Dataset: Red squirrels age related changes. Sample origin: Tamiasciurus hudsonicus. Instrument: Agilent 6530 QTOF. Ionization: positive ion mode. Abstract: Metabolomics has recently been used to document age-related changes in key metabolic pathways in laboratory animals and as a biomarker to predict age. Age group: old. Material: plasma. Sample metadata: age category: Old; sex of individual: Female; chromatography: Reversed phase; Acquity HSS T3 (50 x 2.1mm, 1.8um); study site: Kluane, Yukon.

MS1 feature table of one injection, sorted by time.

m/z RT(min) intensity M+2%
116.071 0.52 1.4e4 -
115.088 0.52 6.7e3 -
130.086 0.52 6.5e3 -
129.138 0.52 5.8e3 -
130.087 0.53 4.5e3 -
72.081 0.53 4.2e3 -
204.957 0.53 3.4e3 -
177.060 0.54 6.6e3 -
155.079 0.54 6.1e3 -
272.944 0.54 5.3e3 -
169.095 0.54 4.1e3 -
408.920 0.54 3.8e3 -
313.036 0.55 6.9e3 -
327.052 0.55 5.1e3 -
516.997 0.55 4.2e3 -
804.844 0.56 1.5e4 -
446.889 0.56 1.4e4 -
668.869 0.56 8.8e3 -
514.876 0.56 7.7e3 -
582.864 0.56 7.1e3 -
812.831 0.56 6.6e3 -
880.819 0.56 5.9e3 -
839.335 0.56 5.0e3 -
310.912 0.56 5.0e3 -
771.348 0.56 4.9e3 -
907.321 0.56 4.5e3 -
941.315 0.56 4.2e3 -
378.900 0.56 1.3e4 -
174.938 0.56 7.0e3 -
106.951 0.56 5.9e3 -
626.845 0.57 5.7e3 -
558.859 0.57 5.1e3 -
342.868 0.58 1.0e4 -
468.814 0.58 6.9e3 -
470.812 0.58 6.2e3 -
536.804 0.58 6.1e3 -
538.801 0.58 6.1e3 -
344.866 0.58 6.0e3 -
234.893 0.58 5.6e3 -
528.769 0.58 5.6e3 -
200.040 0.59 6.9e3 -
148.934 0.59 5.3e3 -
586.727 0.59 4.7e3 -
183.110 0.59 3.5e3 -
208.890 0.60 1.7e4 -
266.849 0.60 8.7e3 -
390.797 0.60 6.3e3 -
222.867 0.60 5.0e3 -
452.751 0.60 3.5e3 -
189.158 0.60 3.5e3 -
380.769 0.61 4.3e3 -
782.437 0.61 7.0e3 -
784.438 0.61 5.1e3 -
778.446 0.61 3.2e3 -
844.585 0.62 4.1e3 -
780.438 0.62 3.9e3 -
221.018 0.63 4.0e3 -
220.044 0.64 9.8e3 -
273.099 0.64 7.7e3 -
83.003 0.64 7.1e3 -
206.046 0.64 3.4e3 -
223.070 0.65 1.5e4 -
136.027 0.65 1.5e4 -
241.080 0.65 6.8e3 -
114.044 0.65 6.6e3 -
175.035 0.65 6.2e3 -
145.028 0.65 5.5e3 -
183.062 0.65 4.2e3 -
90.036 0.66 7.5e3 -
154.037 0.66 2.1e4 -
178.983 0.66 1.6e4 -
320.208 0.66 8.6e3 -
318.047 0.66 6.3e3 -
176.021 0.66 3.5e3 -
366.093 0.68 6.2e3 -
162.049 0.71 1.8e4 -
249.153 0.71 1.1e4 -
76.074 0.71 9.1e3 -
194.148 0.71 4.1e3 -
212.973 0.71 3.3e3 -
254.106 0.72 1.2e4 -
190.990 0.72 1.1e4 -
191.031 0.72 5.3e3 -
178.119 0.72 4.4e3 -
119.014 0.73 1.1e4 -
142.047 0.73 3.7e3 -
73.027 0.73 3.3e3 -
65.005 0.73 3.3e3 -
236.997 0.76 6.2e3 -
215.015 0.76 1.9e4 -
181.006 0.77 3.9e3 -
236.149 0.81 6.1e3 -
125.987 0.82 3.8e3 -
286.122 0.86 1.7e4 8
160.095 0.86 5.3e3 -
308.102 0.86 4.0e3 -
135.005 0.86 1.7e4 -
174.075 0.86 7.6e3 -
162.054 0.88 6.6e3 -
142.940 0.88 3.3e3 -
55.055 0.89 1.7e4 -
254.121 0.89 1.6e4 -
219.095 0.89 3.8e3 -
217.069 0.89 3.6e3 -
219.098 0.90 3.5e3 -
128.071 0.90 3.3e3 -
155.041 0.90 3.3e3 -
132.086 0.91 4.3e3 -
190.995 0.92 3.8e3 -
84.045 0.93 1.2e4 -
74.025 0.93 3.9e3 -
267.061 0.94 5.7e3 -
186.112 0.94 5.2e3 -
245.079 0.94 4.3e3 -
189.125 0.94 3.5e3 -
173.043 0.96 5.4e3 -
266.123 0.97 6.9e3 -
204.064 0.98 1.9e4 -
298.085 0.98 6.9e3 -
124.041 0.98 4.2e3 -
233.984 0.99 7.9e3 -
123.045 0.99 5.7e3 -
56.051 0.99 5.5e3 -
110.014 0.99 5.1e3 -
91.040 0.99 4.9e3 -
102.056 0.99 4.1e3 -
175.003 1.00 1.6e4 -
205.033 1.00 1.2e4 -
172.042 1.00 1.2e4 -
160.097 1.00 8.8e3 -
296.070 1.00 5.5e3 -
167.079 1.00 4.9e3 -
119.044 1.00 3.9e3 -
166.061 1.01 9.5e3 -
147.073 1.01 7.9e3 -
231.099 1.01 6.3e3 -
119.018 1.01 9.0e3 -
219.021 1.01 3.6e3 -
185.986 1.01 3.6e3 -
95.012 1.02 8.2e3 -
161.014 1.02 3.8e3 -
280.140 1.02 3.3e3 -
233.012 1.04 7.0e3 -
215.018 1.05 1.2e4 -
154.050 1.06 3.7e3 -
156.073 1.07 3.5e3 -
273.087 1.11 5.7e3 -
132.080 1.11 3.2e3 -
125.025 1.12 1.1e4 -
147.007 1.12 4.4e3 -
197.990 1.13 4.1e3 -
427.112 1.18 5.5e3 -
166.065 1.21 5.9e3 -
125.990 1.21 4.8e3 -
152.036 1.22 1.5e4 -
84.048 1.22 8.8e3 -
107.073 1.23 3.9e3 -
172.982 1.24 3.5e3 -
290.135 1.25 3.8e3 -
146.117 1.25 3.5e3 -
566.166 1.25 3.4e3 -
116.070 1.26 3.8e3 -
88.041 1.29 1.7e4 -
197.986 1.29 5.6e3 -
132.071 1.29 3.6e3 -
125.021 1.30 1.2e4 -
167.078 1.30 1.0e4 -
145.097 1.30 8.0e3 -
147.003 1.30 3.5e3 -
186.112 1.31 6.4e3 -
204.126 1.31 5.4e3 -
116.106 1.32 4.8e3 -
123.044 1.33 1.1e4 -
258.117 1.33 3.2e3 -
204.063 1.34 2.3e4 -
229.156 1.34 1.1e4 -
119.049 1.34 5.2e3 -
450.162 1.34 4.9e3 -
147.042 1.35 7.1e3 -
147.075 1.35 5.8e3 -
188.127 1.36 8.2e3 -
125.986 1.36 7.2e3 -
141.958 1.37 1.1e4 -
233.009 1.37 4.9e3 -
267.057 1.38 4.1e3 -
113.034 1.39 8.4e3 -
172.976 1.39 3.9e3 -
221.092 1.40 1.0e4 42
298.083 1.42 1.8e4 -
127.037 1.46 7.8e3 -
69.070 1.46 7.9e3 -
144.102 1.46 6.9e3 -
174.116 1.49 3.5e3 -
176.067 1.54 4.9e3 -
432.237 1.54 4.2e3 -
198.110 1.57 9.1e3 -
466.190 1.57 4.1e3 -
158.117 1.58 1.4e4 -
444.208 1.58 3.7e3 -
292.074 1.60 7.4e3 -
